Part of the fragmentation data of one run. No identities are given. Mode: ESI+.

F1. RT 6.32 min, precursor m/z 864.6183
864.616:15 806.565:100 679.560:2 184.073:12

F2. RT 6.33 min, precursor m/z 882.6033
882.598:100 865.572:13 605.547:98 184.073:15

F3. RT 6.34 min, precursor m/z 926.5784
926.578:26 732.551:100 184.073:11

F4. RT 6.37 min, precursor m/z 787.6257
744.442:10 729.596:25 700.594:2 664.507:2 646.484:20 624.504:9 608.563:2 602.543:11 602.514:16 590.576:2 579.535:25 186.078:10 185.078:13 184.073:100 164.011:4 125.000:3 59.064:3

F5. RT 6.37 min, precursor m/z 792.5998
607.554:100 606.553:28 605.550:20

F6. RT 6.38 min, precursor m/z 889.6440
889.655:51 829.512:13 809.666:12 791.655:43 790.557:56 742.474:9 741.479:2 647.605:2 629.604:9 611.595:5 607.557:6 605.549:100 264.267:2 262.254:2

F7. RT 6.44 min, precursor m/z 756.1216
754.524:8 738.573:11 734.558:3 729.502:3 697.489:5 696.475:24 576.538:7 576.523:5 572.462:2 185.081:6 184.073:100 146.984:13 125.001:5

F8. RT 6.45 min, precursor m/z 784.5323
782.056:7 186.078:15 185.077:38 184.074:100 125.000:3

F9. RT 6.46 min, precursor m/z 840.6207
782.567:100 699.533:28 655.564:44 184.074:13

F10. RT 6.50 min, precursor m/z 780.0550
760.577:39 759.572:72 759.516:2 758.563:100 734.547:4 733.557:6 732.536:2 721.553:27 721.473:33 720.543:3 638.523:3 624.506:4 607.550:3 606.554:4 605.542:9 597.482:23 594.544:3 575.500:10 185.077:6 184.073:67 146.981:4 124.999:2

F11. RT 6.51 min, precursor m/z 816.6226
758.566:100 675.532:12 631.563:41 184.073:15

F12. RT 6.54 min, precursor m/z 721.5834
719.253:3 704.538:3 606.549:3 580.534:2 542.484:22 541.482:4 524.474:77 523.471:16 314.277:24 313.274:26 286.246:18 285.242:23 185.076:17 184.073:100 125.000:2

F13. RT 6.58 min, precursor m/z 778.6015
760.607:35 720.550:100 637.518:99 606.547:3 605.547:29 602.523:5 598.555:16 593.546:14 580.541:5 340.292:2 262.253:12 184.073:48

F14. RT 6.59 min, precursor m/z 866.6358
808.582:100 681.580:31 184.073:11

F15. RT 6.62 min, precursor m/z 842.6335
842.628:23 784.582:100 657.579:15 184.074:12

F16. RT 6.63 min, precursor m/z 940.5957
940.594:27 906.631:8 826.670:7 808.664:16 746.567:100 646.616:3 628.602:2 184.073:10

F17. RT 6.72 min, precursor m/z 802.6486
802.648:100 785.660:1 784.652:1 767.665:1 744.581:2 726.589:4 687.624:1 640.622:19 633.521:1 622.612:13 617.556:1 604.594:2 603.526:1 564.534:2 546.523:1 356.355:1 284.291:1 264.271:1 184.075:1 59.063:2

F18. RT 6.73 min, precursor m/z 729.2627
712.557:47 711.608:97 711.581:100 710.597:94 670.457:23 567.568:21 549.547:98 549.525:10 530.528:41 339.291:16 284.294:30 282.282:56 265.272:54 264.265:75 184.072:90

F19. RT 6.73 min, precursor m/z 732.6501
730.258:5 714.597:9 185.077:36 184.074:100 125.000:6 86.098:2

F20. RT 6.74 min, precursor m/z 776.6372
758.531:3 718.576:83 635.529:36 634.520:3 633.526:2 591.569:100 510.288:3 509.285:3 392.283:12 391.280:27 390.276:19 387.280:42 386.277:54 385.274:30 352.285:2 341.299:4 340.294:8 339.289:6 293.302:2 184.073:18

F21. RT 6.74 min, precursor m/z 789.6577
731.605:100 604.538:5 184.073:28

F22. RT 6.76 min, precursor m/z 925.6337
925.633:18 908.657:4 891.640:55 873.634:2 811.683:27 810.678:3 793.673:73 792.675:4 731.605:100 666.639:3 649.627:3 631.617:14 630.617:3 613.609:4 371.102:2 355.070:2 264.268:2 184.073:19

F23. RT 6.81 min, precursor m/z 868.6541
810.597:25 683.595:100 184.073:3

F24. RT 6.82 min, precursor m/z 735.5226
733.213:10 497.340:3 185.077:40 184.074:100 125.000:6 86.098:3

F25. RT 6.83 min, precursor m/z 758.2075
758.211:2 756.547:7 740.608:3 738.583:2 737.568:3 736.577:8 735.563:5 734.568:7 339.291:3 185.076:5 184.074:100 124.999:3

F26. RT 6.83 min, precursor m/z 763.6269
761.152:3 746.614:6 584.560:8 566.549:4 187.080:5 186.078:32 185.077:46 184.074:100 125.000:3

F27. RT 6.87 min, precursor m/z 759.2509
757.604:2 757.548:13 756.599:5 756.551:10 741.600:5 735.562:5 734.568:14 723.478:3 698.488:4 697.476:3 605.544:5 599.501:2 577.527:3 185.075:12 184.072:100 124.999:2

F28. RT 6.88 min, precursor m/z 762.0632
759.146:3 185.076:26 184.073:100 125.000:7 86.098:3

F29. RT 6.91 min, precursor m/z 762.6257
760.144:11 385.275:3 186.078:27 185.077:54 184.074:100 125.001:6 86.098:2

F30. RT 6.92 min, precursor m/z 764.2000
762.592:6 761.584:3 761.142:3 760.588:4 747.614:3 746.618:2 623.507:3 585.556:3 584.564:2 579.533:7 566.543:3 187.080:6 186.078:33 185.076:39 184.074:100 125.000:4 86.098:2

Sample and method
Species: Mus musculus
This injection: genotype: wild type; treatment: high-fat diet (54% kcal lard); method: QTOF positive mode; material: sciatic nerve; strain: BL6 (C57BL/6J); time: 36 weeks of age
Project: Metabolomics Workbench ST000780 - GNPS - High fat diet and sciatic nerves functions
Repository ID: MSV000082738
